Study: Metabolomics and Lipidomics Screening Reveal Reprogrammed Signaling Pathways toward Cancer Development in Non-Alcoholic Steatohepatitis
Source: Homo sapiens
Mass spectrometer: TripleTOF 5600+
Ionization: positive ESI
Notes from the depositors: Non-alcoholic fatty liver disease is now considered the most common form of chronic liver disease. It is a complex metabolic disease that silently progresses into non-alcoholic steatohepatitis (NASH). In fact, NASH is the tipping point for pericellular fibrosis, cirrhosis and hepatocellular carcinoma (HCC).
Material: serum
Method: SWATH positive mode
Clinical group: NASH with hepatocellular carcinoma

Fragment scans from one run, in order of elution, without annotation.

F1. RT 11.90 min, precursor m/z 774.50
m/z  relative abundance
503.107  31
751.409  34
751.521  39
752.406  33
753.402  44
754.433  45
755.388  79
756.389  58
757.354  33
757.428  56
758.227  100
759.220  64
759.355  38
760.234  41
761.285  31
761.446  38
767.361  33
768.352  45

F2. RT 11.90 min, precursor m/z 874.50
m/z  relative abundance
292.109  49
845.886  100
850.002  61
851.204  61
851.380  48
851.728  61
853.415  83
855.341  53
857.445  84
858.456  68
859.446  69
860.473  55
860.698  61
861.962  53
863.204  83
866.436  64
866.550  49
867.387  67

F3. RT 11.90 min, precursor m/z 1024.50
m/z  relative abundance
1001.406  97
1001.609  58
1004.500  69
1005.329  69
1006.069  58
1006.828  58
1007.357  78
1008.194  49
1009.504  65
1010.560  74
1011.567  49
1011.724  60
1015.507  70
1016.808  49
1017.176  56
1017.526  49
1019.549  91
1021.529  100

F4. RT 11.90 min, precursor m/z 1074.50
m/z  relative abundance
274.097  100
292.105  65
1050.396  38
1052.063  55
1052.738  64
1054.515  47
1057.230  43
1057.544  55
1057.780  68
1058.782  41
1059.055  38
1059.869  37
1063.537  38
1064.392  53
1067.509  59
1069.477  49
1072.767  50
1072.913  97

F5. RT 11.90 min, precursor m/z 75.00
m/z  relative abundance
51.023  4
53.003  13
53.038  7
55.058  8
58.036  3
59.050  100
60.049  7
60.083  8
61.038  20
65.041  2
67.056  5
69.045  17
70.067  7
72.042  2
72.081  3
72.935  3

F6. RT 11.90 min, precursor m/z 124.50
m/z  relative abundance
55.054  14
56.049  14
58.064  59
59.049  37
59.071  25
65.038  27
70.064  16
72.079  23
73.064  27
77.038  16
91.053  14
93.057  15
94.061  10
108.079  10
118.085  100
119.087  15
121.027  16
122.095  16

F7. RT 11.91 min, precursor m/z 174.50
m/z  relative abundance
55.055  26
77.039  24
84.960  34
93.066  40
105.069  43
107.083  25
114.961  100
133.068  24
135.042  74
135.109  40
141.070  25
142.994  45
149.024  71
151.068  38
153.086  24
153.128  46
155.107  30
170.097  28

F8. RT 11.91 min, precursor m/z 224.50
m/z  relative abundance
73.063  20
93.068  23
95.084  17
117.069  21
121.066  22
129.071  27
145.100  29
147.084  17
149.022  80
151.073  19
159.063  33
165.053  45
173.082  19
203.061  17
205.157  100
206.159  19
219.179  21
220.182  35

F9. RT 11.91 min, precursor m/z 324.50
m/z  relative abundance
85.027  18
130.048  33
215.118  65
227.116  32
255.116  31
255.157  17
270.147  22
283.107  19
287.142  19
297.123  33
299.141  24
302.234  25
314.135  17
314.232  100
315.133  68
315.236  20
316.151  27
321.135  17

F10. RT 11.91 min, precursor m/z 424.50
m/z  relative abundance
149.027  28
207.034  25
221.087  22
237.147  26
385.309  31
401.148  32
402.289  34
403.190  28
409.192  100
413.181  20
414.220  20
414.296  46
415.134  23
415.266  19
415.299  24
417.152  31
420.187  20
421.174  21

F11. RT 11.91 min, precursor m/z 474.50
m/z  relative abundance
147.064  27
221.087  31
229.142  28
341.016  81
342.026  26
343.018  27
369.123  30
429.087  58
430.101  32
430.290  86
431.305  30
445.122  100
446.124  32
447.119  28
448.310  27
453.201  39
459.177  37
466.323  34

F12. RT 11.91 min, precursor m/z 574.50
m/z  relative abundance
385.308  33
551.216  48
552.355  44
553.251  43
555.218  41
558.273  35
559.275  55
560.225  32
561.255  42
561.333  50
563.271  100
563.336  32
564.277  46
565.276  71
565.491  40
566.314  37
569.294  38
571.291  35

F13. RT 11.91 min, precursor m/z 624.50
m/z  relative abundance
221.083  21
355.069  83
356.068  42
385.307  100
403.320  62
414.302  26
439.338  30
561.342  23
579.345  22
597.368  29
602.293  22
610.184  90
611.183  75
612.181  55
615.366  49
616.367  29
619.269  23
619.383  24

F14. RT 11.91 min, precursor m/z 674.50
m/z  relative abundance
315.105  13
333.142  10
429.088  9
461.151  12
464.283  18
465.292  11
477.291  15
529.203  12
629.218  15
647.227  10
653.329  100
654.331  37
655.336  17
656.355  13
657.250  20
658.340  12
663.291  15
668.266  11

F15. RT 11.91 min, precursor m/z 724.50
m/z  relative abundance
515.108  42
516.105  14
517.118  21
700.357  13
701.386  17
703.203  12
703.293  14
705.244  16
705.339  18
706.422  14
709.266  13
710.363  12
711.340  16
711.397  12
719.182  14
720.407  28
721.213  100
722.223  40

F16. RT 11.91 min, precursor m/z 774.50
m/z  relative abundance
751.282  40
753.354  35
753.513  34
754.385  38
755.381  100
758.217  64
759.217  45
759.399  44
760.220  69
761.406  40
763.190  35
763.340  35
763.445  35
765.225  43
767.361  38
769.383  44
770.149  35
771.394  56

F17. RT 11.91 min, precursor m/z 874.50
m/z  relative abundance
577.514  52
851.441  38
851.787  42
852.816  39
855.190  33
857.399  28
857.522  28
858.339  41
858.447  30
859.389  100
861.421  32
862.786  34
864.233  51
864.484  30
866.535  42
867.514  33
868.130  34
869.913  28

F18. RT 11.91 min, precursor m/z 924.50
m/z  relative abundance
901.439  37
904.440  35
904.742  38
905.515  45
905.748  35
906.265  37
908.060  38
910.566  100
910.739  51
911.564  37
912.256  64
913.359  34
914.457  44
916.382  49
918.341  42
919.791  36
919.933  47
920.074  34

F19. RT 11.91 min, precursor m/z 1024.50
m/z  relative abundance
991.219  61
1000.566  52
1001.355  57
1004.570  72
1006.131  50
1007.225  52
1007.462  57
1007.973  71
1010.054  50
1011.368  100
1014.529  57
1015.976  52
1019.180  67
1019.520  70
1020.984  74
1021.454  53
1022.454  60
1022.594  57

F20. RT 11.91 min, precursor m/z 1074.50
m/z  relative abundance
274.092  73
292.105  38
1050.556  39
1052.299  45
1052.612  45
1052.848  42
1054.065  44
1054.396  39
1054.530  47
1056.167  44
1056.642  36
1061.908  42
1063.680  42
1066.604  72
1066.832  46
1069.557  36
1072.444  40
1072.923  100

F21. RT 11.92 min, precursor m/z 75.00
m/z  relative abundance
53.001  15
53.036  13
55.057  6
56.048  9
56.967  4
59.047  100
60.052  2
60.082  9
61.027  18
69.044  6
70.062  5
72.079  7

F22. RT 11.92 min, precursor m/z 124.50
m/z  relative abundance
55.054  8
57.068  8
58.064  44
59.048  33
59.073  13
61.023  7
65.036  8
72.079  9
73.064  19
79.051  10
91.051  8
93.060  8
103.051  10
114.092  11
118.084  100
120.075  14
121.026  14
122.095  12

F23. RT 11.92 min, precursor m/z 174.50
m/z  relative abundance
81.070  33
84.960  32
95.086  33
107.050  30
114.961  58
123.119  47
125.093  37
128.061  35
132.082  31
135.043  61
135.099  44
142.993  65
149.022  100
152.136  34
161.106  38
163.040  37
163.126  40
170.095  66

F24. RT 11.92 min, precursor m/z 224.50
m/z  relative abundance
73.065  16
93.070  17
129.068  16
145.103  26
149.024  89
159.067  30
165.060  30
173.083  20
177.056  22
177.128  17
204.153  16
205.160  100
206.163  26
207.037  16
207.163  23
209.160  21
219.171  21
220.183  38

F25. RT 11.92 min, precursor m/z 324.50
m/z  relative abundance
85.027  26
112.895  17
130.048  20
215.118  56
227.119  18
255.111  25
255.161  16
269.132  30
283.109  23
287.138  17
288.164  19
293.207  15
299.132  16
302.232  16
311.126  15
314.235  100
315.135  48
316.154  22

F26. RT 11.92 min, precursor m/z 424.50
m/z  relative abundance
133.086  23
147.070  33
185.122  35
221.086  35
227.175  22
385.317  27
401.151  27
402.284  44
403.305  28
407.167  28
409.196  100
410.202  32
411.206  27
412.282  48
413.191  28
414.309  29
415.302  44
417.158  36

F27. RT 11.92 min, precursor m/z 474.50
m/z  relative abundance
207.035  29
221.083  31
337.254  35
341.017  100
342.016  33
369.125  35
429.087  69
430.295  72
431.089  32
445.123  86
446.122  30
448.306  40
451.198  29
459.193  40
459.268  30
461.168  29
465.181  30
466.319  46

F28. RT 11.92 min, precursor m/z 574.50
m/z  relative abundance
385.307  34
551.222  40
553.275  36
554.259  28
555.255  29
558.340  26
559.239  29
559.463  24
561.276  43
561.345  46
562.310  47
563.282  100
564.297  28
567.327  23
569.293  29
570.278  33
571.266  24
572.284  28

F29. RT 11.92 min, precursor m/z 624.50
m/z  relative abundance
221.084  27
355.069  67
385.307  64
386.308  24
403.319  41
561.342  22
597.368  24
601.272  31
605.311  24
607.331  26
608.323  24
610.182  100
611.179  61
612.177  59
615.365  38
617.262  26
617.469  22
619.263  31

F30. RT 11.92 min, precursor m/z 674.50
m/z  relative abundance
429.084  7
461.162  10
464.284  15
477.300  10
511.196  7
529.209  8
547.219  10
629.226  10
651.304  9
653.331  100
654.335  36
655.319  19
661.372  7
662.162  8
664.309  10
665.248  11
667.329  7
669.294  13

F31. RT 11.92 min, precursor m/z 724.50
m/z  relative abundance
515.106  41
517.118  20
518.134  15
675.326  15
701.208  19
701.367  25
703.382  16
705.274  19
705.370  16
706.266  16
707.357  20
711.354  27
715.373  21
720.289  16
720.417  20
721.211  100
721.343  16
722.222  47

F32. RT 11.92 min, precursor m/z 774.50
m/z  relative abundance
751.305  67
751.418  39
754.419  34
755.386  100
756.407  71
757.385  57
758.208  53
760.204  64
761.337  58
761.424  36
763.356  36
764.323  41
764.449  51
768.491  36
769.365  33
770.493  40
771.340  46
772.582  35

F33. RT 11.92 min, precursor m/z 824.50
m/z  relative abundance
801.382  100
802.489  46
804.699  51
806.465  76
809.339  51
809.941  61
810.068  66
810.185  53
810.319  92
810.584  57
811.439  50
814.942  46
815.327  51
819.346  61
822.494  70

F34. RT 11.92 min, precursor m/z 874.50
m/z  relative abundance
851.514  44
852.473  35
853.447  57
854.202  39
855.410  48
856.549  43
858.469  46
859.429  85
860.527  36
861.394  57
863.223  51
865.365  39
866.546  100
867.369  39
868.433  34
868.980  45
871.156  36
871.396  60

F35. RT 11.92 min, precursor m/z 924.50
m/z  relative abundance
901.966  70
904.504  68
906.979  45
907.428  62
910.561  90
911.558  67
912.361  61
912.556  74
914.588  51
915.359  51
916.478  100
916.729  47
917.531  69
918.740  67
919.365  69
919.811  77
919.937  47
920.070  51

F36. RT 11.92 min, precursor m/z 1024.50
m/z  relative abundance
994.209  56
1001.527  69
1002.177  69
1005.287  60
1005.636  100
1010.130  54
1010.441  58
1010.922  89
1011.408  54
1011.621  54
1012.407  60
1012.825  54
1014.996  54
1015.493  61
1017.524  54
1019.245  63
1021.625  59
1024.514  63

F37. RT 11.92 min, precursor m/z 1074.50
m/z  relative abundance
204.084  31
274.092  100
292.097  43
1043.445  47
1051.940  33
1052.613  67
1056.231  44
1056.619  37
1058.462  37
1063.160  35
1063.371  43
1064.535  57
1068.216  32
1068.548  42
1071.440  33
1072.734  45
1072.903  43

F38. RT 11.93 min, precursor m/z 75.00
m/z  relative abundance
51.024  8
53.003  10
53.039  6
56.051  6
58.871  3
59.050  100
59.903  6
60.044  16
60.080  5
61.028  13
61.043  3
61.049  4
65.039  5
67.054  7
69.046  10
70.065  9
72.080  3

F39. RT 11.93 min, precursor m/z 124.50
m/z  relative abundance
58.066  64
59.049  47
59.073  25
60.046  11
65.039  21
72.081  19
73.065  30
77.039  21
91.058  12
93.062  20
107.069  12
114.088  15
118.086  100
119.090  12
120.080  25
121.026  23
121.086  12
122.094  13

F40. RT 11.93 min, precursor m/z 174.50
m/z  relative abundance
73.065  46
77.039  32
84.960  32
96.949  37
105.070  37
107.051  32
114.962  94
120.082  39
121.095  44
128.065  38
135.044  57
135.100  39
142.991  51
149.024  100
158.098  34
162.114  37
163.039  33
163.124  45

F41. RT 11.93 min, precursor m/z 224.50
m/z  relative abundance
93.070  33
131.086  26
135.118  25
145.101  31
147.081  26
149.024  100
159.067  33
165.056  28
173.081  29
177.058  32
177.128  28
203.142  29
205.159  94
206.162  34
207.156  32
217.114  39
220.180  48
221.181  27

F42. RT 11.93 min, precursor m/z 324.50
m/z  relative abundance
85.028  32
130.049  25
187.123  15
215.116  62
241.096  32
255.113  19
255.160  22
269.127  20
270.150  22
283.105  32
287.139  18
297.123  15
302.232  19
311.120  17
314.230  100
315.132  65
316.143  20
317.121  16

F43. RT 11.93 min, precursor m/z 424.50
m/z  relative abundance
207.039  24
221.084  32
293.214  26
295.102  33
385.316  24
401.242  28
402.285  42
403.311  39
409.196  100
409.271  25
410.198  31
411.234  34
412.271  30
413.116  27
413.298  30
414.300  57
415.171  40
419.225  27

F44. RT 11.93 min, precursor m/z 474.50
m/z  relative abundance
221.085  28
295.104  31
341.017  90
342.018  45
343.015  28
429.087  75
430.096  25
430.294  50
445.122  100
446.123  43
447.126  31
448.301  25
453.212  35
461.201  37
464.273  33
466.310  33
469.168  29
471.209  29

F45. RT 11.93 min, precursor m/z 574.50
m/z  relative abundance
197.085  38
367.294  33
385.311  77
551.241  37
551.505  36
553.221  38
557.277  51
559.256  60
561.290  35
561.334  46
561.484  46
562.299  44
563.261  100
564.278  42
564.327  37
568.332  35
569.294  64
572.361  66

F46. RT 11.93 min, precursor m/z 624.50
m/z  relative abundance
221.084  24
355.068  59
356.071  31
357.073  23
385.310  74
386.312  24
403.321  39
414.298  29
579.350  27
597.363  33
602.341  22
610.178  100
611.181  61
612.180  46
613.184  27
615.369  35
617.463  22
619.252  26

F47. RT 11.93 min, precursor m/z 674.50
m/z  relative abundance
461.162  12
464.285  15
477.290  17
529.206  12
629.223  17
644.390  15
653.330  100
654.333  60
655.322  22
660.173  13
663.237  13
663.412  13
664.317  18
665.247  13
667.317  21
668.277  12
669.327  16
672.378  13

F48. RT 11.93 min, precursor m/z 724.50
m/z  relative abundance
515.101  55
517.114  33
691.308  35
703.194  29
705.227  35
705.382  33
707.329  46
711.337  59
713.351  33
716.146  27
717.406  32
718.420  79
720.277  26
720.422  27
721.208  100
721.329  64
722.199  24
722.222  59

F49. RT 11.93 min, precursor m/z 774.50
m/z  relative abundance
737.312  43
751.277  42
751.403  91
754.390  42
755.374  100
755.894  44
758.212  70
758.370  36
759.274  41
759.394  51
760.331  52
761.212  39
762.466  51
763.312  61
765.403  51
767.401  56
767.491  41
770.335  39

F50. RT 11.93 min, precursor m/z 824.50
m/z  relative abundance
801.418  82
802.393  53
809.421  53
809.838  100
810.325  73
810.443  79
810.680  61
811.382  53
812.376  63
815.311  71
815.487  81
818.432  51
820.165  58
820.452  59
820.576  55
821.299  53
822.052  59
822.503  79

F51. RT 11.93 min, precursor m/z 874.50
m/z  relative abundance
274.092  49
846.380  58
851.411  98
853.370  89
853.490  48
857.348  46
860.433  100
860.916  59
864.478  53
865.124  59
866.449  46
867.387  55
867.451  46
869.404  48
869.492  60
869.636  62
871.479  46
872.494  62

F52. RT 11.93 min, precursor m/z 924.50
m/z  relative abundance
274.093  56
902.441  60
904.940  58
905.242  58
907.036  58
909.467  75
910.428  53
910.546  80
911.566  66
913.059  66
914.412  100
914.564  61
917.469  68
919.506  61
919.778  90
920.079  78
920.216  51
922.361  61

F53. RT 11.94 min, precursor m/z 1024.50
m/z  relative abundance
343.204  71
999.609  86
1001.691  93
1001.943  99
1003.509  75
1004.067  96
1004.556  93
1007.537  94
1010.416  66
1010.579  81
1011.409  81
1013.026  75
1013.460  65
1015.474  100
1016.004  87
1019.089  93
1019.523  91
1020.454  72

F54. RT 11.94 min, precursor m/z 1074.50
m/z  relative abundance
274.090  100
292.103  39
1051.492  28
1054.270  31
1055.771  58
1056.752  33
1056.848  33
1056.985  31
1058.537  29
1061.476  47
1063.538  30
1064.572  30
1067.284  29
1067.541  30
1071.973  31
1072.577  34
1072.741  47
1072.916  76

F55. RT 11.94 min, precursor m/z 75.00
m/z  relative abundance
51.021  8
53.001  10
53.040  6
55.053  5
56.047  2
57.033  10
57.064  11
58.064  6
58.863  10
59.048  100
60.048  9
60.078  2
61.033  22
65.035  7
67.047  5
69.043  20
73.065  4

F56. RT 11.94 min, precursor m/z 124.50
m/z  relative abundance
58.066  69
59.050  37
59.073  18
65.041  22
72.082  13
73.065  32
77.040  10
80.051  17
91.057  12
92.050  9
93.058  12
108.078  9
117.143  10
118.086  100
119.091  17
120.075  14
121.027  12
122.073  20

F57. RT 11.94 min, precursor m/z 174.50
m/z  relative abundance
77.037  29
81.069  39
91.054  29
105.068  33
114.961  61
133.059  37
135.042  73
135.098  39
142.992  68
145.060  32
149.023  100
151.103  37
158.092  52
162.112  33
163.040  32
163.122  45
166.082  38
171.020  32

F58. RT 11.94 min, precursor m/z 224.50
m/z  relative abundance
57.070  15
73.064  20
93.067  17
129.066  18
149.022  95
155.087  18
159.063  25
163.112  22
165.054  18
173.080  17
193.117  18
195.119  16
205.157  100
206.164  22
217.109  18
219.062  23
219.176  26
220.180  34

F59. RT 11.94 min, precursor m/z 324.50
m/z  relative abundance
85.026  25
130.051  28
215.118  50
227.116  19
241.096  50
255.115  26
255.160  19
256.119  15
269.127  15
283.108  85
284.113  20
288.163  19
297.125  16
311.118  20
314.237  80
315.135  100
315.243  19
316.147  37

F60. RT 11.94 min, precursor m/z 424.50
m/z  relative abundance
112.894  36
133.090  28
149.025  32
237.149  33
239.178  29
401.171  36
401.240  33
402.281  84
403.229  28
405.172  28
407.210  46
409.189  68
410.195  44
411.196  39
412.283  41
413.176  46
414.296  100
421.158  28

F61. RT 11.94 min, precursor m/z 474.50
m/z  relative abundance
147.064  26
207.031  20
221.082  31
337.256  19
341.018  100
342.013  23
343.017  22
369.120  21
412.280  24
429.084  50
430.078  29
430.293  47
435.257  18
445.119  76
446.123  32
462.150  22
466.315  43
469.202  19

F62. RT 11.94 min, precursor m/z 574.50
m/z  relative abundance
547.317  56
551.498  45
552.221  43
555.249  77
557.260  48
558.278  75
560.268  48
560.377  50
561.244  62
561.344  55
561.494  41
563.239  45
563.284  100
563.379  45
565.220  53
565.323  56
569.284  43
572.360  62

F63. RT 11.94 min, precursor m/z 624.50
m/z  relative abundance
221.084  19
355.066  45
356.067  22
385.307  46
403.318  28
579.358  22
597.362  27
609.309  27
610.187  100
611.176  61
612.186  65
613.303  22
615.370  23
616.180  22
616.354  29
617.448  29
619.245  26
620.263  20

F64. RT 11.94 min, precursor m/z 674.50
m/z  relative abundance
429.081  11
461.150  10
464.282  14
465.279  12
477.297  13
529.204  16
629.230  20
647.230  9
652.326  10
653.327  100
654.333  27
655.325  28
657.353  15
662.290  11
663.278  13
667.342  15
668.265  14
670.287  9

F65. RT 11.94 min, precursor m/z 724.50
m/z  relative abundance
515.108  46
517.108  28
691.287  26
701.385  39
703.178  25
705.212  24
707.336  28
711.371  21
711.906  21
712.358  38
713.233  28
715.360  28
717.281  28
720.415  42
721.204  100
721.335  49
722.214  42
722.338  45

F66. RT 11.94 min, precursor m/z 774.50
m/z  relative abundance
691.299  65
751.304  46
751.396  46
752.400  72
754.400  64
755.386  88
757.356  40
758.213  80
759.224  100
760.219  48
762.423  52
763.304  60
764.215  42
764.326  42
765.363  54
767.405  48
768.424  52
769.397  89

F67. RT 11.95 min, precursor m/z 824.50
m/z  relative abundance
801.404  83
802.464  70
805.379  94
805.498  45
807.463  47
809.423  100
810.062  51
811.377  45
812.344  45
812.425  49
815.429  91
815.954  49
817.404  61
819.914  65
820.320  72
820.465  51
821.375  51
822.242  44

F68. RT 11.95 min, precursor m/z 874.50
m/z  relative abundance
852.204  63
855.082  72
855.445  48
856.411  75
856.520  90
857.375  95
858.425  61
859.482  48
861.273  50
862.511  55
864.808  54
866.526  100
867.426  94
867.540  75
868.512  48
869.446  62
870.313  57
871.466  96

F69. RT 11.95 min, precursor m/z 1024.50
m/z  relative abundance
1000.278  41
1000.941  48
1001.584  46
1002.666  38
1005.024  58
1005.390  41
1006.595  43
1008.576  48
1008.871  59
1011.164  100
1011.522  39
1016.971  71
1018.081  42
1019.215  58
1019.428  73
1020.640  55
1021.842  45
1022.395  50

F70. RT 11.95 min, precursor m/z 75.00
m/z  relative abundance
51.022  3
52.028  6
53.000  9
53.038  4
55.054  11
57.056  4
58.063  7
58.872  7
59.048  100
60.045  3
60.055  4
60.076  3
61.027  3
61.039  8
69.043  26
70.063  4
72.041  11
72.080  10

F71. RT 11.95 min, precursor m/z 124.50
m/z  relative abundance
55.054  8
58.066  73
59.049  30
59.073  27
65.039  23
69.069  7
72.082  14
73.065  23
77.040  16
84.960  14
89.061  7
91.053  8
106.069  7
107.074  9
114.095  7
118.086  100
121.083  13
122.098  14

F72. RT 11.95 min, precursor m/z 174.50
m/z  relative abundance
73.064  31
79.049  24
84.960  28
93.069  28
105.067  48
107.083  25
109.061  29
114.958  39
133.064  34
135.041  85
135.106  32
142.992  69
149.023  100
149.111  28
156.041  32
158.095  33
162.114  53
163.040  26

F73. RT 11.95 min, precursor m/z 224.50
m/z  relative abundance
121.065  15
129.070  21
131.088  15
145.102  15
149.024  80
153.074  18
159.064  38
165.061  31
177.131  16
203.142  22
205.158  100
206.162  16
207.164  23
214.094  16
217.107  16
219.176  22
220.184  34
221.180  17

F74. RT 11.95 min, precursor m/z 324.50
m/z  relative abundance
85.029  22
130.049  16
213.102  15
215.116  29
241.097  46
255.113  21
255.155  14
269.123  11
283.107  100
284.111  18
297.119  14
301.141  10
311.123  12
314.231  53
315.133  72
315.234  19
316.144  32
317.128  14
